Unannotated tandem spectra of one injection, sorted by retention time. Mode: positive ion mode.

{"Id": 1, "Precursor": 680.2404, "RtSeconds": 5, "x": [365.134,337.103,366.135,338.106,597.593,553.524,339.107,475.981,337.980,613.044], "I": [100.0,59.9,36.8,17.4,6.3,6.1,5.9,5.3,5.1,5.1]}

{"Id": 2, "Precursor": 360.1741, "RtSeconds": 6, "x": [163.074,105.033,164.077,343.151,329.953,339.684,177.087,207.128,306.214,125.872], "I": [100.0,35.3,11.6,6.7,3.2,3.2,3.1,3.1,3.1,2.9]}

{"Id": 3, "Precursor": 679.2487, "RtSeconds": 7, "x": [365.134,337.104,366.142,338.105,367.144,660.537,536.463,153.056,195.098,223.880], "I": [100.0,58.7,39.9,21.7,8.0,5.3,5.1,4.1,4.1,4.1]}

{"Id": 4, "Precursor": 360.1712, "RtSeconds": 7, "x": [163.074,105.033,164.079,343.153,177.090,161.018,326.858,319.080,133.031,222.117], "I": [100.0,35.4,14.6,10.1,5.8,4.2,4.0,3.7,3.6,3.6]}

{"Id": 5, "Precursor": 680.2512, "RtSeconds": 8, "x": [365.136,337.105,366.139,338.107,368.157,339.124,243.101,331.997,365.077,587.835], "I": [100.0,52.5,21.8,9.7,5.7,4.9,3.7,3.7,3.7,3.7]}

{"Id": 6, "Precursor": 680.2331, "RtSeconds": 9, "x": [365.134,337.102,366.141,338.105,339.106,334.094,365.206,164.080,318.030,376.030], "I": [100.0,40.6,21.6,12.3,4.6,4.3,4.3,4.1,4.1,4.1]}

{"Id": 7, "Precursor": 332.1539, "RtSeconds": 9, "x": [149.059,150.062,105.032,106.037,315.124,165.047,147.121,272.078,230.856,247.050], "I": [100.0,14.3,14.2,6.5,4.6,3.5,3.4,3.1,2.9,2.9]}

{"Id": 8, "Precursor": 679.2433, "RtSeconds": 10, "x": [365.134,337.103,366.138,338.107,367.141,339.101,619.376,626.099,501.841,563.272], "I": [100.0,68.3,28.1,11.1,5.7,4.7,3.1,3.0,2.9,2.9]}

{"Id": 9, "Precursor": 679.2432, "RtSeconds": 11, "x": [365.133,337.103,366.138,338.105,367.140,507.468,105.030,280.894,339.111,585.350], "I": [100.0,63.5,28.8,28.6,6.5,5.8,5.6,5.6,5.0,5.0]}

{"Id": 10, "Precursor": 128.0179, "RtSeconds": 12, "x": [110.008,128.018,111.010,110.974,112.005,120.059,118.983,110.074,111.082,95.112], "I": [100.0,62.1,16.9,14.4,8.3,7.1,6.8,5.9,5.9,5.6]}

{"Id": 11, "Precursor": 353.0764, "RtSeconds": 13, "x": [353.079,283.032,218.048,176.101,206.011,351.121,249.037,147.009,170.026,308.080], "I": [100.0,28.0,15.4,14.1,12.0,11.8,10.7,10.2,9.9,9.4]}

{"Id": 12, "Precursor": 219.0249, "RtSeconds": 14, "x": [219.025,200.043,217.068,191.038,143.997,98.973,125.982,158.996,201.053,209.052], "I": [100.0,24.3,6.8,5.4,4.8,4.5,4.5,4.5,3.8,3.8]}

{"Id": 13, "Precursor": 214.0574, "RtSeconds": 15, "x": [214.056,110.070,192.053,156.075,195.086,183.044,143.992,185.062,174.021,163.050], "I": [100.0,16.9,15.6,12.9,11.4,9.2,8.9,8.9,8.3,8.0]}

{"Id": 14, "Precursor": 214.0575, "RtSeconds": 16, "x": [214.058,110.070,156.075,124.027,193.065,192.058,131.996,174.989,170.044,195.092], "I": [100.0,29.7,7.5,5.5,5.3,5.1,4.9,4.9,4.8,4.8]}

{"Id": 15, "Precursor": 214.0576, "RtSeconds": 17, "x": [214.058,110.071,183.050,106.048,184.983,203.045,172.091,173.034,212.096,185.031], "I": [100.0,17.6,15.0,12.7,9.1,9.1,8.8,8.8,8.8,8.1]}

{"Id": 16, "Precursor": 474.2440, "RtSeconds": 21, "x": [132.101,163.074,130.049,105.032,133.102,164.077,325.104,134.045,204.017,445.721], "I": [100.0,45.2,20.8,14.4,12.7,12.0,10.3,9.6,9.3,7.7]}

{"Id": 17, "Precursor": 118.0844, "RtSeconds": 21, "x": [118.086,116.070,93.045,102.055,103.056,99.043,115.909], "I": [100.0,43.5,17.9,12.1,6.9,5.8,5.8]}

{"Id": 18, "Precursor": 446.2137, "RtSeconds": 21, "x": [132.101,149.059,105.033,106.048,136.084,268.100,136.062,152.057,444.706,203.060], "I": [100.0,28.6,15.6,12.7,11.8,11.8,11.3,10.7,8.4,7.8]}

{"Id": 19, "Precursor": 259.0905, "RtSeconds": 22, "x": [130.049,132.101,133.104,131.051,257.247,259.092,241.083,113.069,224.053,164.075], "I": [100.0,91.6,6.5,4.5,4.5,2.8,2.8,2.5,2.5,2.4]}

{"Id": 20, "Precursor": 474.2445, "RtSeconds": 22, "x": [132.101,163.074,133.105,105.033,164.076,130.052,131.052,343.150,139.997,274.095], "I": [100.0,52.2,10.8,7.7,6.7,6.4,5.9,5.4,5.2,4.9]}

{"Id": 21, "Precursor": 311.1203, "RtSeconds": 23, "x": [182.081,136.074,130.050,132.101,165.055,123.045,133.108,183.085,119.048,147.042], "I": [100.0,54.9,45.9,34.1,31.7,25.9,13.0,12.8,12.1,10.7]}

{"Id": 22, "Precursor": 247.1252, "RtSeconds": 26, "x": [247.128,118.086,132.100,130.048,119.089,184.096,229.124,231.103,230.102,238.061], "I": [100.0,38.3,32.2,16.1,13.3,12.8,12.8,10.3,9.7,9.2]}

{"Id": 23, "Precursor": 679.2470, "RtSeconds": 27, "x": [365.135,337.103,366.138,338.108,367.139,508.181,336.201,570.230,337.157,363.187], "I": [100.0,42.6,15.4,11.5,11.2,5.0,4.5,4.5,4.2,4.0]}

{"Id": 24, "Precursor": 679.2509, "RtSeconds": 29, "x": [365.134,337.105,366.138,339.103,338.105,364.245,367.140,414.149,267.054,513.037], "I": [100.0,56.2,20.2,9.7,8.8,8.0,7.7,6.8,6.5,6.5]}

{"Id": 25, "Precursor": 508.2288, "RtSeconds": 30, "x": [120.080,166.086,167.088,337.107,121.082,149.060,105.032,164.076,168.108,166.139], "I": [100.0,76.9,18.7,12.3,11.7,11.1,8.5,8.2,7.6,7.3]}

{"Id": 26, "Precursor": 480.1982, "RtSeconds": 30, "x": [166.085,120.079,167.088,103.052,131.050,261.113,149.053,143.071,422.105,107.048], "I": [100.0,55.5,13.4,11.9,8.9,8.9,8.6,7.4,7.4,7.1]}

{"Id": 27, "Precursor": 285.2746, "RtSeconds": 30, "x": [285.278,121.080,283.168,152.056,137.066,167.087,168.149,139.081,146.093,171.145], "I": [100.0,13.3,12.3,11.7,8.9,8.9,8.5,8.2,8.2,8.2]}

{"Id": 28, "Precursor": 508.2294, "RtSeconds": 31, "x": [166.085,120.081,337.102,137.060,163.072,121.083,167.087,149.059,311.150,141.049], "I": [100.0,86.9,18.0,11.4,11.1,8.9,8.9,7.1,7.1,6.9]}

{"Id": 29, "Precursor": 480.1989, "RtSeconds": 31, "x": [166.085,120.080,103.052,167.088,110.070,468.077,127.077,148.073,193.082,269.180], "I": [100.0,44.4,11.4,11.1,8.9,7.6,7.3,7.0,7.0,7.0]}

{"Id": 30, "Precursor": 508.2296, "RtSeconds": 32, "x": [120.079,166.085,163.074,167.088,337.101,168.071,121.084,388.013,164.076,211.121], "I": [100.0,88.4,26.0,20.8,13.1,8.9,8.6,8.3,8.0,8.0]}

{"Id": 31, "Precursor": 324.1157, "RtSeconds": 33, "x": [192.077,285.280,166.084,149.055,267.271,324.118,120.077,150.066,193.080,103.053], "I": [100.0,32.3,28.0,21.6,21.6,19.2,17.4,16.0,15.6,11.0]}

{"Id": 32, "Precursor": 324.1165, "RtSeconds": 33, "x": [192.076,285.275,150.064,193.077,267.268,166.082,265.241,316.181,324.113,120.079], "I": [100.0,23.1,21.0,17.8,16.6,8.2,8.0,7.7,7.7,7.2]}

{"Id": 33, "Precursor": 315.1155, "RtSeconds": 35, "x": [149.058,105.034,166.085,150.064,106.035,252.072,244.957,281.821,167.071,103.004], "I": [100.0,19.6,10.5,9.8,8.9,7.1,5.9,5.9,5.5,5.3]}

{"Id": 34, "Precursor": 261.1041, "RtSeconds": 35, "x": [261.107,166.083,259.133,231.070,95.013,132.092,166.945,181.054,222.033,232.969], "I": [100.0,10.1,8.7,7.8,7.5,7.2,6.9,6.9,6.9,6.9]}

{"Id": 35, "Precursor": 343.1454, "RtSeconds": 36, "x": [163.074,105.033,164.077,166.084,340.706,106.034,120.077,167.104,123.906,237.062], "I": [100.0,66.2,21.2,11.1,8.5,7.1,6.9,5.5,5.3,5.3]}

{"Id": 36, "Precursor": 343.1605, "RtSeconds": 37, "x": [163.075,105.033,340.698,164.080,120.078,326.114,181.046,310.214,341.224,194.011], "I": [100.0,56.2,16.2,11.6,9.2,7.9,6.1,6.1,5.9,5.7]}

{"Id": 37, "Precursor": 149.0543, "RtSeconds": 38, "x": [105.033,147.069,109.027,121.024,104.057,107.045,131.048,131.072,107.072,110.005], "I": [100.0,29.1,25.5,24.5,22.7,22.7,20.9,20.9,20.0,20.0]}

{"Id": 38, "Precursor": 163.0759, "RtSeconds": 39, "x": [120.080,163.074,105.033,103.054,127.075,117.052,149.061,159.079,141.029,153.046], "I": [100.0,90.8,21.6,18.2,15.5,11.2,4.9,4.5,4.3,4.3]}

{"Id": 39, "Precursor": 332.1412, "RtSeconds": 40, "x": [149.058,150.062,105.033,137.057,315.118,284.092,325.056,192.061,323.073,330.156], "I": [100.0,13.6,10.0,6.2,6.2,3.7,3.6,3.4,3.2,3.0]}

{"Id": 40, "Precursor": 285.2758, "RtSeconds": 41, "x": [285.278,244.003,265.139,265.257,283.143,243.916,234.075,97.102,105.035,212.015], "I": [100.0,11.3,10.0,8.2,7.9,7.7,7.4,6.9,6.9,6.9]}

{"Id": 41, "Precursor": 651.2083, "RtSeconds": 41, "x": [337.102,338.107,339.108,183.103,477.214,137.060,307.088,287.011,633.143,412.920], "I": [100.0,18.5,10.9,9.1,8.8,8.5,8.2,7.6,7.6,6.5]}

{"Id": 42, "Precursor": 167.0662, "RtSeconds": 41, "x": [120.080,121.084,167.065,103.051,149.059,93.068,107.050,111.084,122.087,132.052], "I": [100.0,17.0,14.3,11.6,9.5,9.1,5.7,5.4,5.4,5.4]}

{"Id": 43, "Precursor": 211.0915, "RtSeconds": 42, "x": [149.059,211.092,105.032,139.040,175.006,121.038,175.145,191.144,193.057,202.071], "I": [100.0,29.9,21.8,18.4,12.4,11.5,11.5,10.7,10.7,10.7]}

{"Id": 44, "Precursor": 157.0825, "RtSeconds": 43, "x": [157.084,137.058,109.100,106.990,116.974,97.030,141.090,155.106,139.073,141.052], "I": [100.0,16.6,14.6,14.2,13.9,13.6,13.6,13.2,12.9,11.9]}

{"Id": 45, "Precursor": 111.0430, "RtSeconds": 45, "x": [111.043,99.008,109.100], "I": [100.0,6.3,5.3]}

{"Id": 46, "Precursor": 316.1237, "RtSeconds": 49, "x": [149.060,105.032,150.064,281.141,213.035,314.064,177.093,97.073,112.984,151.063], "I": [100.0,35.7,33.9,9.0,8.4,8.4,7.8,7.5,7.1,7.1]}

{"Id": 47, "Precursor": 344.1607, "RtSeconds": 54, "x": [163.075,105.033,164.080,110.072,231.140,148.073,255.159,179.106,342.147,109.100], "I": [100.0,31.7,17.8,6.1,5.3,5.1,4.9,4.7,4.4,4.2]}

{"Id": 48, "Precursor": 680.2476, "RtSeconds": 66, "x": [365.135,337.106,366.138,338.108,250.062,369.127,593.774,99.053,464.154,105.027], "I": [100.0,52.4,25.3,18.2,12.0,9.8,6.8,6.2,6.2,6.0]}

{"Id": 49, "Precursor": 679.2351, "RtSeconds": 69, "x": [365.134,337.103,366.134,338.106,368.947,146.062,188.073,369.116,417.470,469.063], "I": [100.0,39.9,33.3,17.5,8.0,6.7,6.2,6.2,6.2,5.7]}

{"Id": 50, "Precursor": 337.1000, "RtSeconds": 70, "x": [337.104,188.068,205.095,144.078,179.184,127.084,143.072,207.071,202.015,131.071], "I": [100.0,10.5,5.5,3.0,2.8,2.7,2.7,2.7,2.6,2.4]}

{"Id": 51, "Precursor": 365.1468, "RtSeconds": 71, "x": [167.069,233.076,205.100,189.018,215.057,234.081,243.095,304.093,319.084,327.808], "I": [100.0,40.6,33.3,25.0,21.9,21.9,21.9,21.9,21.9,21.9]}

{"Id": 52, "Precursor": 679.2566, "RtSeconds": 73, "x": [365.134,337.102,338.103,366.136,473.915,456.650,105.037,135.001,250.877,337.051], "I": [100.0,47.1,12.4,8.3,6.6,6.3,5.8,5.6,5.6,5.6]}

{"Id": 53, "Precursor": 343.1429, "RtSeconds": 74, "x": [163.074,105.033,164.079,106.038,197.014,166.093,130.098,133.031,208.061,209.069], "I": [100.0,34.6,16.6,7.3,5.0,4.8,4.3,4.1,4.1,4.0]}

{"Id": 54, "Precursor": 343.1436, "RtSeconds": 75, "x": [163.075,105.033,183.097,164.080,181.086,182.091,185.075,254.987,85.978,157.085], "I": [100.0,41.7,14.4,13.3,7.6,5.3,5.1,4.9,4.7,4.7]}

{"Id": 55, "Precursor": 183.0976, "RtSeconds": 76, "x": [183.098,97.970,165.088,141.959,159.968,166.093,123.039,107.053,131.082,153.064], "I": [100.0,14.1,11.7,11.0,8.2,8.2,7.7,6.2,6.2,6.2]}

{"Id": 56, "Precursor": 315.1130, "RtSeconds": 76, "x": [149.058,105.032,150.060,157.081,263.776,137.104,115.086,149.898,242.992,267.961], "I": [100.0,36.0,24.5,20.1,8.6,7.6,7.3,7.0,7.0,6.7]}

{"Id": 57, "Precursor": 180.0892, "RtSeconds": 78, "x": [143.106,180.089,171.082,141.957,144.109,162.085,164.068,163.056,156.035,140.960], "I": [100.0,50.9,40.3,25.5,19.4,18.5,17.1,16.2,13.9,13.4]}

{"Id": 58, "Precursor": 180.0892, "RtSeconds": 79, "x": [143.105,180.090,125.097,171.082,141.956,144.106,159.967,165.093,166.070,118.044], "I": [100.0,93.4,36.0,34.5,31.0,20.3,19.3,19.3,16.2,15.7]}

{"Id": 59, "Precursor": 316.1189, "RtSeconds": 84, "x": [149.059,105.032,150.064,157.084,106.034,155.102,281.034,286.146,297.109,151.064], "I": [100.0,28.3,20.5,10.8,7.9,6.6,6.6,6.0,6.0,5.8]}

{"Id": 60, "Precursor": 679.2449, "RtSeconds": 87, "x": [365.136,337.104,338.103,366.138,196.047,243.107,400.119,341.089,526.079,236.017], "I": [100.0,55.1,19.2,19.0,7.6,6.9,6.2,6.0,6.0,5.7]}

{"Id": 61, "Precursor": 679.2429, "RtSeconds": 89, "x": [365.133,337.104,366.139,338.107,336.187,262.123,335.003,341.038,429.107,563.122], "I": [100.0,49.6,26.0,7.3,6.3,5.8,5.8,5.8,5.6,5.6]}

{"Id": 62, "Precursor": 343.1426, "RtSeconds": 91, "x": [163.074,105.032,181.082,164.079,183.097,219.010,284.840,307.186,341.195,185.112], "I": [100.0,48.1,17.8,14.9,11.5,5.6,5.4,5.2,5.0,4.8]}

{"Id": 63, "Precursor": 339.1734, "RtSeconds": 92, "x": [337.103,181.081,105.032,257.245,182.088,203.981,88.969,143.067,183.094,165.057], "I": [100.0,26.5,9.0,8.5,6.5,6.1,5.6,5.4,5.4,4.9]}

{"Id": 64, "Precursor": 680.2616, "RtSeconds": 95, "x": [365.133,337.104,366.137,338.106,367.140,347.993,233.085,181.087,116.074,229.107], "I": [100.0,56.8,37.9,17.2,9.5,8.2,7.0,6.2,6.0,5.7]}

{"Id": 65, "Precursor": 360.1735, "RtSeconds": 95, "x": [163.074,105.033,155.067,199.060,164.078,140.045,261.061,124.045,125.021,165.081], "I": [100.0,34.3,20.3,12.7,10.3,8.2,6.3,5.6,5.6,5.0]}

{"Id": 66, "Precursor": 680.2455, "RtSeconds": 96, "x": [365.135,337.100,366.138,338.105,367.148,565.072,269.059,548.121,570.686,216.011], "I": [100.0,52.9,34.1,21.1,5.4,5.4,5.2,5.0,4.5,4.3]}

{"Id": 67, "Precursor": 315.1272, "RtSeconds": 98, "x": [149.058,105.033,150.062,291.033,203.056,107.042,151.039,181.046,151.063,196.063], "I": [100.0,26.6,11.5,6.7,6.0,5.8,5.8,5.4,5.2,4.6]}

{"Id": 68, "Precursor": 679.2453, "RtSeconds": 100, "x": [365.134,337.105,366.137,338.118,411.144,314.977,154.094,524.494,431.213,256.908], "I": [100.0,41.0,23.2,7.3,6.7,5.8,5.6,5.3,5.1,4.9]}

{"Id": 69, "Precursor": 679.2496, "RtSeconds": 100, "x": [365.136,337.102,366.136,338.099,364.875,508.235,603.102,105.033,273.190,364.154], "I": [100.0,53.8,32.8,13.6,6.4,5.9,5.9,5.7,5.7,5.7]}

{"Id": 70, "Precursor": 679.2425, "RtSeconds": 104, "x": [365.135,337.104,366.137,338.105,421.129,483.489,370.962,105.037,163.072,419.939], "I": [100.0,57.2,23.7,22.8,6.6,6.4,6.1,5.7,5.7,5.7]}

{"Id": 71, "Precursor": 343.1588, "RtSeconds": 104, "x": [163.074,105.032,269.069,341.177,265.244,195.053,279.074,138.063,183.095,164.077], "I": [100.0,45.0,11.4,9.4,7.0,6.8,6.3,5.8,5.8,5.6]}

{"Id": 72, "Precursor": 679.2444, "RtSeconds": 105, "x": [365.134,337.101,366.137,338.111,288.992,315.102,379.038,667.761,676.632,149.069], "I": [100.0,47.1,25.3,7.2,5.3,5.1,5.1,5.1,5.1,4.7]}

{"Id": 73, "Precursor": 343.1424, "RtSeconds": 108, "x": [163.074,105.032,164.078,106.036,270.987,93.055,255.046,115.101,210.063,217.032], "I": [100.0,40.8,13.0,7.7,4.9,4.1,4.1,3.9,3.9,3.9]}

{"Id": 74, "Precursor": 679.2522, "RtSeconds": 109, "x": [365.135,337.104,366.136,339.113,338.105,466.114,509.608,291.095,471.866,476.065], "I": [100.0,55.0,14.4,13.4,12.5,7.6,7.4,6.8,6.5,6.5]}

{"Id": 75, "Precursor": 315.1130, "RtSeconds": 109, "x": [149.059,105.032,150.062,158.023,177.088,183.063,268.893,296.014,115.056,128.061], "I": [100.0,24.1,16.6,7.5,7.0,7.0,7.0,6.7,6.4,6.4]}

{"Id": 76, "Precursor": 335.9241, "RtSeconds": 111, "x": [150.063,129.099,220.109,280.129,159.119,326.917,178.112,316.086,331.928,103.042], "I": [100.0,79.7,50.0,45.9,43.2,37.8,36.5,36.5,36.5,35.1]}

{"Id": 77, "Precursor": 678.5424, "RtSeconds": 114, "x": [365.135,337.105,366.140,338.104,337.153,361.186,418.165,398.802,283.051,149.059], "I": [100.0,79.2,31.8,10.4,4.9,4.7,4.1,4.0,3.9,3.7]}

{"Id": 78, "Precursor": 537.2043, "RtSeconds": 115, "x": [337.102,338.107,225.109,529.240,215.062,249.030,369.164,414.020,202.108,232.921], "I": [100.0,18.3,11.9,8.7,8.4,8.4,8.4,8.1,7.8,7.8]}

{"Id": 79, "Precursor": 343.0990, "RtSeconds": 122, "x": [163.074,105.032,181.049,164.077,325.088,205.070,145.083,278.092,115.095,171.101], "I": [100.0,47.2,32.9,23.2,12.0,6.4,5.8,5.6,5.4,5.4]}

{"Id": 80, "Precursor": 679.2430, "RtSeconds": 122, "x": [365.135,337.103,366.136,338.107,246.023,367.143,379.651,343.229,491.676,143.102], "I": [100.0,45.0,22.0,13.5,5.2,5.2,5.2,5.0,5.0,4.8]}

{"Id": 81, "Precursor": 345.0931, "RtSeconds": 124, "x": [163.075,105.034,193.049,164.079,223.052,317.098,106.039,327.081,181.045,123.046], "I": [100.0,55.1,24.8,16.5,14.6,11.9,11.2,10.7,9.7,9.2]}

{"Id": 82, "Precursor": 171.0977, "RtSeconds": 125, "x": [171.099,141.054,169.049,109.027,125.059,126.029,150.014,109.061,155.099,130.046], "I": [100.0,11.4,10.3,4.1,2.7,2.3,2.3,2.0,1.7,1.6]}

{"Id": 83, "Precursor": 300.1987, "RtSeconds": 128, "x": [137.059,257.247,122.035,273.111,94.039,153.070,253.086,285.281,105.031,197.057], "I": [100.0,13.2,12.0,11.3,10.9,9.9,8.2,5.9,5.7,5.5]}

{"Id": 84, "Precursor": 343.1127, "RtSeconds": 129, "x": [163.075,105.033,164.076,185.079,343.116,153.053,171.097,341.157,193.046,157.062], "I": [100.0,28.9,12.4,10.4,10.4,8.6,7.1,6.7,6.5,5.7]}

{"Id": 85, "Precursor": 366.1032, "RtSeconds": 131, "x": [185.080,186.086,278.102,153.052,293.169,171.100,359.668,162.059,207.036,271.160], "I": [100.0,19.4,18.0,17.5,14.7,13.4,12.4,12.0,12.0,12.0]}

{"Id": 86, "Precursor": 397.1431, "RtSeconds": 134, "x": [209.077,167.069,210.080,345.134,333.127,123.043,346.136,203.051,271.062,185.078], "I": [100.0,53.7,13.5,11.3,7.4,7.2,7.0,6.4,6.4,6.2]}

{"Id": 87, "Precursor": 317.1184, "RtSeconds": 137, "x": [149.058,315.201,105.033,150.065,175.116,263.084,283.159,215.109,298.185,141.095], "I": [100.0,51.7,24.7,17.9,13.9,13.2,12.5,11.5,10.8,9.5]}

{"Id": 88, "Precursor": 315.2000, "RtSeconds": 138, "x": [149.059,315.201,105.033,141.091,150.061,275.054,125.057,137.065,265.131,175.119], "I": [100.0,78.5,34.2,11.1,7.2,5.7,5.5,5.3,5.3,5.1]}

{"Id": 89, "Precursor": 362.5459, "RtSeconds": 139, "x": [163.074,105.034,164.078,343.153,123.042,159.077,344.162,307.161,81.955,309.179], "I": [100.0,38.5,24.7,17.6,13.0,11.5,10.2,7.4,7.1,7.1]}

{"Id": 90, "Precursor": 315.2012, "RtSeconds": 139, "x": [149.059,105.033,177.095,150.061,315.200,309.182,293.120,203.037,130.085,257.023], "I": [100.0,30.2,15.6,14.6,12.0,7.9,6.6,6.4,5.9,5.9]}

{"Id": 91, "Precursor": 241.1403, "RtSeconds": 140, "x": [241.139,132.099,239.124,197.128,183.101,198.133,115.050,123.081,212.076,169.045], "I": [100.0,31.9,20.9,19.8,16.5,15.4,13.5,11.7,11.7,10.6]}

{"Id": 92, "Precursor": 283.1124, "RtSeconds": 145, "x": [283.115,281.135,127.039,145.098,265.137,223.130,105.029,196.072,210.117,249.152], "I": [100.0,42.0,10.2,8.8,8.8,8.6,8.2,8.2,7.0,7.0]}

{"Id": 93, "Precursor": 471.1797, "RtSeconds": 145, "x": [471.182,243.086,182.050,181.045,277.079,209.076,283.148,334.723,206.090,160.996], "I": [100.0,14.2,9.8,9.0,9.0,8.7,8.4,7.9,7.7,7.4]}

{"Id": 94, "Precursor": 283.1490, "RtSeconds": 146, "x": [283.149,265.140,281.136,209.121,163.073,266.141,177.164,115.056,155.080,119.087], "I": [100.0,25.1,22.9,13.4,10.7,10.1,9.8,7.6,7.1,6.6]}

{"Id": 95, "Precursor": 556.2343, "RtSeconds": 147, "x": [347.148,348.150,365.134,215.137,147.044,283.156,149.061,329.135,119.048,167.068], "I": [100.0,28.4,21.9,17.1,15.9,15.6,15.3,13.2,11.1,10.5]}

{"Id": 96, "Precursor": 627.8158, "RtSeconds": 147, "x": [627.820,283.151,365.135,411.706,480.220,201.119,284.150,347.676,365.187,595.283], "I": [100.0,24.4,13.8,7.2,6.2,6.1,5.9,5.5,5.1,5.1]}

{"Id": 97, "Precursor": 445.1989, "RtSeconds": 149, "x": [265.143,247.132,266.145,248.136,133.064,217.119,161.099,211.113,267.150,119.088], "I": [100.0,20.7,19.9,8.4,5.8,5.6,3.5,3.4,3.3,3.1]}

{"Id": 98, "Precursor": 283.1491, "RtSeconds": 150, "x": [283.152,281.135,265.138,187.112,165.088,193.065,223.128,105.066,135.081,210.106], "I": [100.0,46.0,22.0,16.0,14.2,13.4,11.3,8.6,8.3,8.3]}

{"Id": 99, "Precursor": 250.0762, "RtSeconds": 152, "x": [250.077,107.047,107.086,221.122,209.071,91.057,195.139,223.054,215.132,198.109], "I": [100.0,19.4,19.4,14.9,14.4,13.4,13.4,13.4,12.9,12.4]}

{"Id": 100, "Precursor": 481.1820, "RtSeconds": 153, "x": [137.059,315.121,297.111,309.106,285.107,316.122,94.040,138.063,337.101,463.166], "I": [100.0,65.5,15.6,11.0,10.4,9.7,9.3,9.2,8.9,8.9]}

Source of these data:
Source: Homo sapiens
Acquired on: maXis
Study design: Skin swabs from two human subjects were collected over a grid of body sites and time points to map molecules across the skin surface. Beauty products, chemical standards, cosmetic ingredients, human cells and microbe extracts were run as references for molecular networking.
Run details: material: skin swab
Project: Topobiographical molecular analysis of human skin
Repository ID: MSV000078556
